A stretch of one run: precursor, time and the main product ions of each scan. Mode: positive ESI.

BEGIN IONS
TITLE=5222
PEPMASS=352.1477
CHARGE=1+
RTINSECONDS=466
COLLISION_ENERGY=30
70.065 5
112.087 4
175.119 22
207.065 4
217.076 100
288.149 5
352.148 22
END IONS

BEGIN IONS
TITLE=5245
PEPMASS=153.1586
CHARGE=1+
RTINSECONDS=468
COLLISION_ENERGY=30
66.116 20
68.130 15
153.158 100
END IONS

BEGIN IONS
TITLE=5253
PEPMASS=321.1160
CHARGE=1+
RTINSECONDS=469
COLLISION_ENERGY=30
321.026 1
321.116 100
321.186 1
321.205 1
END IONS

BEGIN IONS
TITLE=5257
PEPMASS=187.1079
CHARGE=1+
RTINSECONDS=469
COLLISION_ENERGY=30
70.065 100
187.108 30
END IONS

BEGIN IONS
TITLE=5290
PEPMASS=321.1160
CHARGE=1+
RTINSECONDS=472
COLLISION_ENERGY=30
154.086 1
321.116 100
END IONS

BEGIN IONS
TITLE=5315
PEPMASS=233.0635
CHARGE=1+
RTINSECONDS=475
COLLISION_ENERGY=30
220.007 1
233.063 100
END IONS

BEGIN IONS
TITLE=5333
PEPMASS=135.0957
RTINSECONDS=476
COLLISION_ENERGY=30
93.074 100
135.096 74
END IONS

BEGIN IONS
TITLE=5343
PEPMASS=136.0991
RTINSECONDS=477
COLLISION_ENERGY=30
91.078 3
93.074 65
94.077 100
118.088 3
136.100 85
END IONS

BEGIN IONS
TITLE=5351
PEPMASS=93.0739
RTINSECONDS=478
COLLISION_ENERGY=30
55.871 5
57.991 4
60.101 4
61.096 5
88.860 5
89.645 4
91.192 5
93.074 100
END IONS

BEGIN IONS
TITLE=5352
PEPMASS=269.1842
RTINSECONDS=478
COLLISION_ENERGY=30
93.074 9
135.096 100
END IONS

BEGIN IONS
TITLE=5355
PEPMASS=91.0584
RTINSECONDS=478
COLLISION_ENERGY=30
73.048 8
91.059 100
END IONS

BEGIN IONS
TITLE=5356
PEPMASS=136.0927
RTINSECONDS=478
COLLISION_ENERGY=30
91.078 4
93.074 63
94.077 100
118.089 4
END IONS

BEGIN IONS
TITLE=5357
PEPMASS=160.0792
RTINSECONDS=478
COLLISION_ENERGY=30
53.039 4
55.055 4
61.011 14
65.006 21
67.054 28
69.070 34
70.065 6
74.990 3
79.054 13
95.049 22
96.081 100
105.045 5
114.091 3
115.058 17
142.996 10
144.066 5
160.079 75
END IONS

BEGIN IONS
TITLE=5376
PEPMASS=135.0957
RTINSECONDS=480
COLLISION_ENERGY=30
93.074 100
135.096 75
END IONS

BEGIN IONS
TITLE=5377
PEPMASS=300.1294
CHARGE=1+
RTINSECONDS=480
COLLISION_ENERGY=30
90.055 100
END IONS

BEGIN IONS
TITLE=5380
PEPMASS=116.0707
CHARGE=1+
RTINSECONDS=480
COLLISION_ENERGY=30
70.065 100
116.071 25
END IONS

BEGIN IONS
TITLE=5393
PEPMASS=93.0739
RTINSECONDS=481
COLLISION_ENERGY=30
51.963 13
55.014 14
93.074 100
END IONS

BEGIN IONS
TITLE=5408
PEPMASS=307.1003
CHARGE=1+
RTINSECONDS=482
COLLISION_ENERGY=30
186.023 1
307.100 100
END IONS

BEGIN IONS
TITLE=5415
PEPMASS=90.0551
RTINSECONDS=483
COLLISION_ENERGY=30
81.300 17
90.055 100
END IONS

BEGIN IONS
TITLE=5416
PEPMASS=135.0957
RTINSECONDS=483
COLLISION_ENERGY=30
93.074 100
135.096 73
END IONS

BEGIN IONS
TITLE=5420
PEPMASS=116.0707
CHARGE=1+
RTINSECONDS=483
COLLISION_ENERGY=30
70.065 100
116.071 27
END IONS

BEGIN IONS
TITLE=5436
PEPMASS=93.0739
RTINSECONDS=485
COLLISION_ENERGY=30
70.169 13
93.075 100
END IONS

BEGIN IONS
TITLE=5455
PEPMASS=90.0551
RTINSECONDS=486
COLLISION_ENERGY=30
56.176 15
90.055 100
END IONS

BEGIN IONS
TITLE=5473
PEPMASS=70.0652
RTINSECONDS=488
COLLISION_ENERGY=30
68.050 2
70.065 100
END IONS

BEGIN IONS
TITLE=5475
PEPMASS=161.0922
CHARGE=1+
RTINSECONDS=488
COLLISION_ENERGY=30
56.050 74
74.060 3
84.045 25
86.060 5
97.084 7
98.060 8
101.071 17
102.055 13
115.087 39
130.050 12
143.081 9
144.066 100
161.093 26
END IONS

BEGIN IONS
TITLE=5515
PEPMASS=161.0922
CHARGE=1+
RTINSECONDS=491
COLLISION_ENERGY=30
56.050 41
58.065 7
84.045 27
86.060 8
90.055 20
97.084 9
98.060 10
101.071 14
102.055 7
115.087 37
116.071 3
130.050 15
143.082 8
144.066 100
161.093 25
END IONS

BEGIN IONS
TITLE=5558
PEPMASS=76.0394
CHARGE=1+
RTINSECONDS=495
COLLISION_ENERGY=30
58.065 2
76.039 100
END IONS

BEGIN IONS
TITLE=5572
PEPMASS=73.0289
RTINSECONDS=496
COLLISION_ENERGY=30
55.018 22
55.054 82
56.058 100
58.061 23
59.736 19
END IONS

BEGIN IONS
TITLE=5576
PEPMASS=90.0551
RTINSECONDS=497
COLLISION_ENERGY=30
72.081 87
90.055 100
END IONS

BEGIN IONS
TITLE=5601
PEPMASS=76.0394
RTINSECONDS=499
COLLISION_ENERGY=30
76.039 100
END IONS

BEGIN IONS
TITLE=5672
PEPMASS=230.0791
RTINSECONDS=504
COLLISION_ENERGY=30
58.065 100
76.076 4
230.080 6
END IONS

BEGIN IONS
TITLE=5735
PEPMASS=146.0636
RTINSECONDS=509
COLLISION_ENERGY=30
55.055 83
61.011 71
65.006 31
72.081 14
73.084 13
75.026 13
80.990 6
81.034 15
82.065 73
84.045 15
87.027 57
98.060 55
101.042 73
103.984 8
129.037 15
130.050 11
146.063 100
END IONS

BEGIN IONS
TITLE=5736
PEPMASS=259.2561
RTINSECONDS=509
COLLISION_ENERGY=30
86.096 4
87.100 6
104.107 69
105.110 100
125.000 12
126.003 4
184.073 5
185.077 9
END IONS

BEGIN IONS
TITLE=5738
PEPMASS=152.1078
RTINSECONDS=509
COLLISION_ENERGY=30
87.063 11
88.070 39
89.076 35
106.102 9
107.086 3
134.075 17
135.081 100
152.108 12
END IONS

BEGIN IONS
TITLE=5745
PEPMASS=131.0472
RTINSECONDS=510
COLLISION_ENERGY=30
84.045 27
85.048 100
86.032 5
103.058 3
END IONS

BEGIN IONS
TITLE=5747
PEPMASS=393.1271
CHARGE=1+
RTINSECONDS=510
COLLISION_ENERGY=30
84.045 19
101.071 4
130.050 71
147.076 100
END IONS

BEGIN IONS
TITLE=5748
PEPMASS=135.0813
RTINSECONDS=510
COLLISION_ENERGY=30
87.063 4
88.070 21
89.076 100
90.060 7
107.086 4
135.081 43
END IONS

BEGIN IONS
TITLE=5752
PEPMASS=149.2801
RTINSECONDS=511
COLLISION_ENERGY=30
51.024 3
84.045 66
85.048 14
86.048 31
131.053 4
132.055 100
END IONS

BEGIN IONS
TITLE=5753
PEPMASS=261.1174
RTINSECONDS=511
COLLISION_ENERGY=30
86.097 5
87.100 8
104.107 68
105.111 100
106.112 15
107.115 20
125.000 5
127.004 10
185.077 4
186.078 5
187.081 7
261.118 65
END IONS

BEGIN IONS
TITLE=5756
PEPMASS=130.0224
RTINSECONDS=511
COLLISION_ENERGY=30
84.045 100
85.029 6
102.055 3
END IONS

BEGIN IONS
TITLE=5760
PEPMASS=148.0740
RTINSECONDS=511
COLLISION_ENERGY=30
84.044 30
85.048 82
102.074 5
131.054 100
END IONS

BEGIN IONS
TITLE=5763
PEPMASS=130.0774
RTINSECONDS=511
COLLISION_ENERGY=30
84.045 100
85.029 5
END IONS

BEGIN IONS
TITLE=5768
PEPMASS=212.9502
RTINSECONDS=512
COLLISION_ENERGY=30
56.011 84
70.065 100
80.884 91
112.110 84
134.069 87
167.152 89
END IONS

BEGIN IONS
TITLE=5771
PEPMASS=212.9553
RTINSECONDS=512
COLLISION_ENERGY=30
70.065 74
84.045 51
158.116 42
168.066 84
196.060 100
END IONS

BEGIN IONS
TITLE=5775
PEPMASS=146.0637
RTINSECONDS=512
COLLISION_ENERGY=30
55.055 64
61.011 66
65.006 20
70.065 5
75.026 23
81.033 19
82.065 51
84.045 18
87.026 43
94.998 5
98.060 44
101.042 57
129.037 11
130.050 18
146.063 100
END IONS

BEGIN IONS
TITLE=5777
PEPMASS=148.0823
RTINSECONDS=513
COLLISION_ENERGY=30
77.005 4
77.967 3
84.045 38
85.048 88
130.050 5
131.054 100
148.080 6
END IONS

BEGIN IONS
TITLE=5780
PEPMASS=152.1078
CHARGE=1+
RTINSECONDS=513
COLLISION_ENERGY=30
87.063 12
88.070 38
89.076 37
106.103 9
107.086 3
134.075 17
135.081 100
152.108 11
END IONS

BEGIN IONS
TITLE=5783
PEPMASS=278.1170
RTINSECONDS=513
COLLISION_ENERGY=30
87.055 34
97.076 18
99.092 25
133.061 14
147.048 51
152.071 14
163.090 16
169.098 12
186.087 25
195.077 19
196.108 13
197.092 41
212.103 14
214.119 98
216.069 24
260.107 29
261.091 20
278.117 100
END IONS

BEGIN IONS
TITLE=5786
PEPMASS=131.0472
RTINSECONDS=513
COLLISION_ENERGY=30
84.045 30
85.048 100
86.032 6
103.058 3
END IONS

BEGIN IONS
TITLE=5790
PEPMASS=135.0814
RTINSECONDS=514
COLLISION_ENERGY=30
87.063 4
88.070 20
89.076 100
90.060 7
107.086 4
135.081 45
END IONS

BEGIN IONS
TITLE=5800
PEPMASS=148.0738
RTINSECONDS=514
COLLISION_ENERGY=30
84.045 31
85.048 82
98.999 3
102.074 6
130.050 5
131.054 100
END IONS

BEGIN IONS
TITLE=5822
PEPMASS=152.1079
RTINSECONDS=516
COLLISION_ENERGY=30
87.063 12
88.070 39
89.076 37
106.102 9
107.086 3
134.075 14
135.081 100
152.108 12
END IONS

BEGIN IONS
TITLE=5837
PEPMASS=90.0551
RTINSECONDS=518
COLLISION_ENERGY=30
72.081 100
90.055 41
END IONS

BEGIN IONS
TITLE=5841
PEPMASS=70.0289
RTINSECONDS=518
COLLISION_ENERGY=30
53.003 2
70.029 100
END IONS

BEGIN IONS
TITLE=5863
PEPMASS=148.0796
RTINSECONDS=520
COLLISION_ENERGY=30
84.045 100
102.055 33
130.050 24
END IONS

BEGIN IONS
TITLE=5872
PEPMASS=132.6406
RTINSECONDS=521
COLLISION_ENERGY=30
74.024 100
87.055 67
88.039 19
116.034 16
END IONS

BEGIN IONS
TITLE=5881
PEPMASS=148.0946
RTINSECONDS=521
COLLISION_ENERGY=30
84.045 100
102.055 33
130.050 24
END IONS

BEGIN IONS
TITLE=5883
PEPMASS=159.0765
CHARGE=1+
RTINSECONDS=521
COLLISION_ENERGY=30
70.065 100
86.060 3
113.071 88
114.055 18
115.087 10
116.071 5
159.077 32
END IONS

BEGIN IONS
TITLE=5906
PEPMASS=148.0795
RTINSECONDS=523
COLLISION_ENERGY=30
84.045 100
102.055 31
130.050 25
END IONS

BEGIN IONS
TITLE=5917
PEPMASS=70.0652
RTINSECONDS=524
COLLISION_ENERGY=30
68.050 2
70.065 100
END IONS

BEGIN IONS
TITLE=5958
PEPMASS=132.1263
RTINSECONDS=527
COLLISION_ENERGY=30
60.056 46
61.053 9
61.059 11
72.081 56
73.084 100
98.080 7
114.103 4
115.107 38
END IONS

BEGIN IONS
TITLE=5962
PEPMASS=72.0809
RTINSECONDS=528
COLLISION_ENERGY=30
55.055 1
72.081 100
END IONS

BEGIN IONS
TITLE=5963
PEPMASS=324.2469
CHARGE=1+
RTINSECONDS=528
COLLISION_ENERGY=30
60.056 7
72.081 9
114.103 7
131.129 100
END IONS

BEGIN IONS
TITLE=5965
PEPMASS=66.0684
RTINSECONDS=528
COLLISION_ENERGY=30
53.039 6
55.029 7
55.055 100
56.050 6
60.056 38
END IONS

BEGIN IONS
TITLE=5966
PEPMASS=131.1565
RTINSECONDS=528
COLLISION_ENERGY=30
60.056 37
72.081 100
97.076 5
114.103 29
END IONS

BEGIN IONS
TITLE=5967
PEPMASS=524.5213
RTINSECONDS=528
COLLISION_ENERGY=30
94.908 23
131.129 100
131.857 21
181.019 20
288.728 26
END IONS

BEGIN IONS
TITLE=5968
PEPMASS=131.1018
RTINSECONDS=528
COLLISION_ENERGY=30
60.056 39
72.081 100
97.076 5
114.103 30
END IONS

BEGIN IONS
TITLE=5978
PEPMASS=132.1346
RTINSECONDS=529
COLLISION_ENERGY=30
60.056 42
61.053 9
61.059 9
72.081 56
73.084 100
98.079 8
115.106 37
132.134 20
END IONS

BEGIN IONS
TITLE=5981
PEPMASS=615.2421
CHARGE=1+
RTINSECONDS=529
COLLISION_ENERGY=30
60.056 9
72.081 11
114.103 8
131.129 100
END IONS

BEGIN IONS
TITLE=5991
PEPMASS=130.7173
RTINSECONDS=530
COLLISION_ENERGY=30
60.056 39
72.081 100
97.076 5
114.103 29
END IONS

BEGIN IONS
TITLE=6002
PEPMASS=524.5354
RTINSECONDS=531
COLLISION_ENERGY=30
59.006 11
80.917 11
96.856 12
131.130 100
139.921 10
305.934 11
450.896 10
END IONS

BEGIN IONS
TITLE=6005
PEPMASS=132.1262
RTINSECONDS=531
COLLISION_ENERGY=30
60.056 52
61.053 8
61.059 11
72.081 57
73.084 100
98.080 4
115.106 35
END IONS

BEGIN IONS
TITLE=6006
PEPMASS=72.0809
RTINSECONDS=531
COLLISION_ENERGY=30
55.055 1
72.081 100
END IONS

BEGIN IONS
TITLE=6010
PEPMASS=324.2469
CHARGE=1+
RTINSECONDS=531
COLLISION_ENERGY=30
60.056 7
72.081 9
114.103 7
131.129 100
END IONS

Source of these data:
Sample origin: Arabidopsis thaliana
Acquired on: Thermo Q Exactive HF hybrid Orbitrap
This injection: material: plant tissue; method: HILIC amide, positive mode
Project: Arabidopsis Nit1 knockout metabolomics
Repository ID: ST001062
